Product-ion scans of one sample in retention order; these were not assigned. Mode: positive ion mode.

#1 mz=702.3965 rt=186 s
699.456 2
702.397 100

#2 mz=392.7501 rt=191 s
80.055 11
89.060 89
133.085 100
144.079 11
155.099 19
166.089 18
177.112 67
199.125 18
221.142 21
391.186 12

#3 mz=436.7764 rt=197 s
80.054 13
89.059 100
133.085 92
144.075 16
155.100 13
177.112 52
199.126 18
221.140 22
243.150 15
435.221 21

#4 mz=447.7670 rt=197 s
89.059 94
133.086 100
144.077 43
166.091 35
177.111 52
188.104 52
210.118 26
232.129 37
428.260 22
439.254 84

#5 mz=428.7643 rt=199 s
80.054 16
89.059 91
102.067 10
124.080 18
133.085 100
155.098 24
164.106 8
177.111 53
199.127 26
221.140 12

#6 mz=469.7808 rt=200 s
89.059 78
133.086 100
177.111 51
188.102 35
221.138 19
232.130 31
450.275 26
458.787 27
461.267 46
461.767 30

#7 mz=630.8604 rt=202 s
89.059 30
133.086 47
177.111 23
611.362 21
611.859 27
619.867 28
622.347 100
622.852 53
623.351 25
630.863 24

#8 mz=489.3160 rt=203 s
89.060 75
133.086 100
166.091 22
177.111 47
210.115 25
265.165 18
472.293 27
480.803 29
483.279 37
483.781 20

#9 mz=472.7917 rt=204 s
80.055 17
89.060 93
102.069 11
117.092 8
124.079 18
133.085 100
155.098 36
177.112 49
199.125 24
221.137 16

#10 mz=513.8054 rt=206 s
89.059 100
133.086 77
166.090 31
177.112 40
188.102 44
232.130 26
502.816 30
505.292 62
505.794 38
513.805 34

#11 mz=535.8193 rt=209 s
89.059 76
133.085 100
177.112 63
188.105 18
193.050 17
221.138 23
243.154 13
254.143 23
524.827 18
527.317 22

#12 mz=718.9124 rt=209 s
89.060 49
133.086 100
177.111 23
305.158 31
707.928 58
708.423 47
710.402 78
710.903 48
711.405 26
718.910 92

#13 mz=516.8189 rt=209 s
89.058 100
102.068 27
124.079 18
133.086 90
155.100 37
168.107 21
177.113 55
221.134 21
265.166 12
515.269 16

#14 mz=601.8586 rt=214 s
89.058 80
133.085 84
177.112 55
221.138 20
590.869 38
593.344 51
593.850 23
599.382 23
599.883 33
601.855 100

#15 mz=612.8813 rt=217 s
89.059 82
102.071 14
133.087 100
166.094 15
177.112 49
188.105 32
210.116 15
221.139 35
254.141 13
353.208 12

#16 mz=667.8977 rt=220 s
89.059 100
133.086 96
177.112 61
221.140 36
657.405 23
659.393 23
659.880 35
665.420 52
665.924 46
667.905 92

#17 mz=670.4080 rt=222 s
89.058 74
103.039 15
124.081 26
133.085 100
177.111 74
221.137 31
243.154 16
265.166 27
667.904 17
668.396 24

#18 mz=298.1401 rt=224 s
113.133 7
161.130 8
164.077 8
166.118 7
179.081 8
187.122 8
209.112 8
247.045 10
262.101 8
298.143 100

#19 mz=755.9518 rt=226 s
89.059 59
133.085 50
144.077 45
177.109 45
211.110 28
744.962 39
747.437 27
753.476 41
753.982 47
755.958 100

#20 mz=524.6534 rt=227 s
80.052 23
89.059 80
102.068 28
133.085 100
144.076 32
146.095 24
166.090 32
177.111 99
188.103 30
221.141 35

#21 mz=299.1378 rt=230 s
99.044 9
133.108 11
185.135 10
194.165 12
255.117 9
272.144 13
276.015 10
283.111 10
284.111 16
299.139 100

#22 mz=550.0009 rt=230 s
80.053 14
89.059 56
102.067 16
124.080 17
133.085 100
155.100 31
177.112 74
199.126 20
221.142 19
222.142 10

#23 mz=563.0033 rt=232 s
89.059 100
102.068 21
124.081 33
133.086 90
155.102 20
177.113 91
199.124 16
221.140 30
560.267 21
561.265 15

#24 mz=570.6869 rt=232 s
89.059 100
133.084 88
146.092 21
155.098 30
177.112 45
199.126 17
221.140 31
254.147 17
317.709 16
516.182 21

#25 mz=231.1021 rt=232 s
85.077 7
86.084 16
122.029 9
136.053 7
144.100 6
166.091 7
167.039 7
169.076 9
226.087 7
231.101 100

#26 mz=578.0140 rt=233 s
80.054 15
87.045 15
89.059 100
102.067 21
124.081 45
133.085 95
155.100 43
177.112 58
199.125 28
221.139 26

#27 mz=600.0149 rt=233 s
89.059 100
124.081 14
133.087 58
155.100 15
166.095 19
177.114 53
178.118 17
221.137 27
265.167 20
598.043 26

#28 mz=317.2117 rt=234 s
95.083 13
123.041 12
135.081 12
227.120 20
239.119 13
285.120 15
299.139 100
299.198 19
300.150 18
301.154 19

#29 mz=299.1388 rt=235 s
107.087 12
210.081 8
225.103 17
226.105 12
239.115 7
240.120 11
273.145 7
283.173 8
292.102 8
299.140 100

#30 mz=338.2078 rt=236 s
151.085 9
151.124 5
179.117 26
207.114 19
208.109 8
224.045 6
240.107 5
297.156 5
333.187 5
338.210 100

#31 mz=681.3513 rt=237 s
208.097 38
266.105 47
331.166 39
343.166 100
344.173 45
391.185 84
392.193 27
468.255 17
556.264 43
681.348 46

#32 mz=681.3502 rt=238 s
208.096 34
266.102 33
291.169 20
331.167 51
343.166 100
344.172 25
391.187 77
392.190 19
556.269 25
681.349 39

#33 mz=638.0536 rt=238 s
89.060 75
117.091 17
133.085 100
146.091 21
155.101 34
167.102 16
177.113 67
232.127 22
243.173 30
466.195 17

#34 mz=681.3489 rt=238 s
208.098 39
266.102 40
331.165 59
343.164 100
344.171 33
383.160 19
391.185 87
395.163 23
556.266 46
681.351 64

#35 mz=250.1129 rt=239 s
132.957 5
133.972 5
134.048 20
137.062 5
139.141 6
167.029 5
182.049 100
184.037 7
194.056 10
250.113 61

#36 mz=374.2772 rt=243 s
199.148 9
213.165 7
227.181 4
247.168 5
261.184 6
337.252 5
355.265 100
356.267 25
357.269 4
374.278 28

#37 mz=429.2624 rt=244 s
87.041 4
238.111 3
287.067 3
407.659 5
413.282 3
414.335 6
427.147 4
427.213 5
427.265 31
429.263 100

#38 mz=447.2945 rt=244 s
133.090 4
149.024 4
253.109 3
283.119 11
299.105 3
311.151 12
312.150 7
359.682 3
445.252 8
447.295 100

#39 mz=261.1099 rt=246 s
95.042 2
180.969 3
205.034 2
214.218 6
220.934 2
222.108 2
241.055 3
243.107 2
250.111 2
261.111 100

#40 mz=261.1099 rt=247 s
123.111 6
202.205 6
208.217 6
208.945 7
209.112 9
215.053 7
229.039 8
231.110 6
259.120 6
261.111 100

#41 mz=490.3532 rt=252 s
147.116 10
273.223 19
383.301 19
412.326 11
430.297 10
430.332 33
431.336 23
488.248 9
488.295 32
490.354 100

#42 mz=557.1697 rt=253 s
89.061 14
177.113 13
188.106 10
221.130 11
283.122 26
299.118 9
311.151 44
312.156 15
520.310 13
557.171 100

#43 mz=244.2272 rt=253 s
89.862 13
118.087 8
149.025 8
166.086 10
184.993 16
189.080 8
226.218 88
227.213 24
228.233 11
244.229 100

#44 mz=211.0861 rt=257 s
136.120 3
165.978 5
165.998 3
167.062 5
169.077 34
185.072 3
192.069 4
193.078 10
204.945 3
211.084 100

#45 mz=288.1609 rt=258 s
115.055 5
137.061 12
143.049 3
160.050 3
171.044 5
175.079 3
188.045 3
203.071 50
204.074 10
288.160 100

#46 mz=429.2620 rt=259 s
183.120 3
202.099 3
355.260 3
426.760 9
427.198 12
427.241 17
427.296 3
427.352 3
427.756 5
429.263 100

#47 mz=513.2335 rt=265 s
173.130 6
191.140 8
268.189 5
393.188 7
453.219 11
460.288 5
481.777 6
497.332 7
511.251 17
513.231 100

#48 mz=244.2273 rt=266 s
86.058 4
100.074 4
100.981 5
107.053 5
184.173 24
226.214 100
227.221 30
229.944 4
241.136 5
244.229 72

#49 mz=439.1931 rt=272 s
119.084 13
133.103 10
145.103 12
227.177 9
319.147 8
379.167 19
385.309 16
437.151 11
437.309 11
439.196 100

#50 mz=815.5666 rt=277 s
213.164 4
245.153 5
337.253 4
355.264 100
356.267 23
371.258 10
373.274 58
374.278 14
391.284 5
799.569 5

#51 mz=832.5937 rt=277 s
355.264 100
356.267 23
371.257 8
373.274 62
374.278 15
424.306 7
426.322 51
427.324 10
817.582 25
818.585 12

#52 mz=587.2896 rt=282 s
133.086 8
240.119 6
297.122 9
298.126 6
299.140 67
300.140 27
583.260 7
584.251 17
585.263 17
587.288 100

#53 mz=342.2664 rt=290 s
85.027 26
86.032 16
181.138 11
240.233 13
283.185 25
284.201 15
285.203 20
325.255 20
334.680 11
342.265 100

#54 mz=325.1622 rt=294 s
88.040 8
98.983 16
107.084 8
123.117 12
221.114 11
265.141 29
277.189 10
323.182 22
323.269 32
325.165 100

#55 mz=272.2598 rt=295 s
86.059 6
107.080 5
188.069 9
205.082 6
212.233 5
234.838 5
254.194 7
254.249 100
255.250 7
272.262 71

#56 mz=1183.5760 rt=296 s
115.040 21
163.061 20
295.105 61
325.117 22
415.322 37
416.326 20
433.330 100
434.342 19
457.155 41
595.383 76

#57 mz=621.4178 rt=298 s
212.917 11
245.936 14
246.922 11
247.933 10
287.949 10
413.975 12
415.976 11
477.987 15
540.006 36
621.418 100

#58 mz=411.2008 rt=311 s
107.084 7
119.085 6
121.103 5
149.134 29
189.160 5
289.173 7
349.200 7
351.181 18
409.221 29
411.199 100

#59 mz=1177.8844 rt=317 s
275.200 2
339.268 3
357.279 100
358.282 26
359.285 4
375.290 10
376.293 2
785.593 32
786.596 17
787.600 5

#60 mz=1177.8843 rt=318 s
275.200 2
339.269 3
357.279 100
358.282 26
359.285 3
375.289 10
376.293 3
785.592 33
786.596 17
787.599 5

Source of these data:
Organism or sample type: Homo sapiens
MS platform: maXis
Study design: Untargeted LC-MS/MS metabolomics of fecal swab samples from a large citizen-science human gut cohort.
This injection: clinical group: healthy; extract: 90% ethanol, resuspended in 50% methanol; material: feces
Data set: AmericanGut3K dataset
MassIVE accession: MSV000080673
